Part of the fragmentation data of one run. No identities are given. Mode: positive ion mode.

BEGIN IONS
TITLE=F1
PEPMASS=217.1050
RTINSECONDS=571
90.977 40
140.028 10
146.156 10
148.980 11
158.083 13
161.108 7
172.103 15
174.099 16
177.107 17
198.767 4
199.092 16
215.092 9
217.104 100
END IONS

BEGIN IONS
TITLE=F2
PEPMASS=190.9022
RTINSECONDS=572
87.045 19
105.069 26
107.971 13
130.085 100
135.064 21
136.087 16
151.089 17
END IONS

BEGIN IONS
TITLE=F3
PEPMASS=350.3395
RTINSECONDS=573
95.082 14
101.061 18
137.040 16
181.198 18
183.213 14
216.918 24
277.249 12
278.290 12
293.272 12
311.132 13
315.181 11
321.307 12
335.285 14
350.342 100
END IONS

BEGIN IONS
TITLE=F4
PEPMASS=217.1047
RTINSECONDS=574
90.974 22
101.061 11
110.072 8
133.068 10
136.048 13
146.094 5
148.982 10
149.052 3
168.884 11
174.128 8
177.086 12
190.826 1
197.930 11
217.103 100
END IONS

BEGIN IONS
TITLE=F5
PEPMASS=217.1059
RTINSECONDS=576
80.949 22
87.047 15
109.112 10
134.840 10
144.099 12
158.078 17
174.096 15
175.103 12
176.077 10
177.123 15
185.118 14
194.025 10
212.174 10
217.105 100
END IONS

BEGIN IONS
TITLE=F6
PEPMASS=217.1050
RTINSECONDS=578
80.948 10
90.980 9
124.077 13
158.084 6
167.924 12
177.089 6
200.126 7
217.104 100
END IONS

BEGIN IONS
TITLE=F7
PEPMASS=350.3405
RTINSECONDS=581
97.101 18
151.140 17
163.151 21
184.172 16
203.187 21
224.208 16
249.224 17
267.121 18
292.150 17
293.211 16
321.316 21
333.309 28
348.228 17
350.341 100
END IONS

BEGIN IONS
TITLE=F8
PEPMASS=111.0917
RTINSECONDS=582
110.074 19
110.395 10
111.069 32
111.091 100
END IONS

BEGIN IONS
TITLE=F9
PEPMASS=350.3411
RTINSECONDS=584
95.080 15
97.103 20
128.140 17
129.965 11
134.088 17
181.080 11
212.090 17
216.921 12
265.162 11
303.301 13
321.314 14
324.386 20
334.224 11
350.344 100
END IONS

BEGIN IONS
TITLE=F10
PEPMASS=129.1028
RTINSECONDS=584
128.086 11
128.140 14
129.066 16
129.102 100
129.123 9
END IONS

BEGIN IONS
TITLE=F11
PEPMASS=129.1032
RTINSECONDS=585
88.238 18
129.103 100
END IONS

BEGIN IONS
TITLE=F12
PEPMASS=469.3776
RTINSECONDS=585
92.063 12
172.093 18
240.085 11
257.902 12
270.073 16
285.161 11
287.175 12
288.177 12
353.321 12
411.086 14
422.933 18
423.043 11
467.822 12
469.379 100
END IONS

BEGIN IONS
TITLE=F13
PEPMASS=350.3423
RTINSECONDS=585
109.100 15
154.127 13
170.155 12
178.080 12
180.174 13
194.011 13
213.076 15
216.924 14
309.286 16
321.307 12
333.200 14
333.327 13
335.309 15
350.342 100
END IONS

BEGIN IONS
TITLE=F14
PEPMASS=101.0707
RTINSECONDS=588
100.076 39
101.035 11
101.070 100
101.091 34
END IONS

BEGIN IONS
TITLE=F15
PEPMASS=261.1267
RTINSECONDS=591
87.043 4
106.066 6
137.068 6
144.106 5
145.103 4
154.814 7
172.103 4
172.127 7
184.100 6
194.031 4
217.150 4
242.163 6
259.107 4
261.126 100
END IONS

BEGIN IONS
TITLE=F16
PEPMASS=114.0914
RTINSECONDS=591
96.083 13
114.092 100
END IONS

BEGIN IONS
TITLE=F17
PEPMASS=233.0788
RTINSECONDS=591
111.113 22
129.067 27
160.098 23
170.077 21
172.095 87
173.077 21
173.098 27
175.095 21
175.114 30
175.147 27
177.063 25
191.921 12
217.123 31
233.079 100
END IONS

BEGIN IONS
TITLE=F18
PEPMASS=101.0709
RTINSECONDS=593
100.114 11
100.861 10
101.072 100
101.105 39
END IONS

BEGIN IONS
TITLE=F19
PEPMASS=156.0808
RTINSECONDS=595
139.072 14
156.081 100
END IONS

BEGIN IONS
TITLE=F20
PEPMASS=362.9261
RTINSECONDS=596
90.978 24
109.100 22
158.963 100
203.150 36
226.951 92
227.956 26
293.054 24
293.098 19
297.098 28
297.163 23
309.035 23
319.144 20
320.324 21
344.291 23
END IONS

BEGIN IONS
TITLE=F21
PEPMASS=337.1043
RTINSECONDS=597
117.071 12
129.103 12
158.973 14
167.072 9
187.122 11
208.934 17
226.951 11
253.141 12
267.043 10
280.144 10
282.134 10
320.189 11
335.172 13
337.106 100
END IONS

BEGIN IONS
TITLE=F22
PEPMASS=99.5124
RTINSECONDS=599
76.932 12
78.996 16
83.999 10
84.995 6
87.003 11
88.005 100
89.000 24
91.005 7
95.888 13
97.010 96
98.008 30
END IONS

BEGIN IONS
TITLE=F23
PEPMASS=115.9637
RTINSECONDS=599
107.058 13
115.963 100
END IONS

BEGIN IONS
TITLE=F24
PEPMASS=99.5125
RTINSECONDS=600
74.938 5
77.999 4
78.999 22
79.998 5
84.033 4
84.996 9
87.005 25
88.004 100
89.002 35
91.006 6
93.999 6
96.010 9
97.010 69
98.007 17
END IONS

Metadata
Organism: Homo sapiens
MS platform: maXis (Bruker Daltonics maXis series)
Preparation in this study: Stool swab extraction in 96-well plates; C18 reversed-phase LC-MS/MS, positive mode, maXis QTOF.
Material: human stool
Title: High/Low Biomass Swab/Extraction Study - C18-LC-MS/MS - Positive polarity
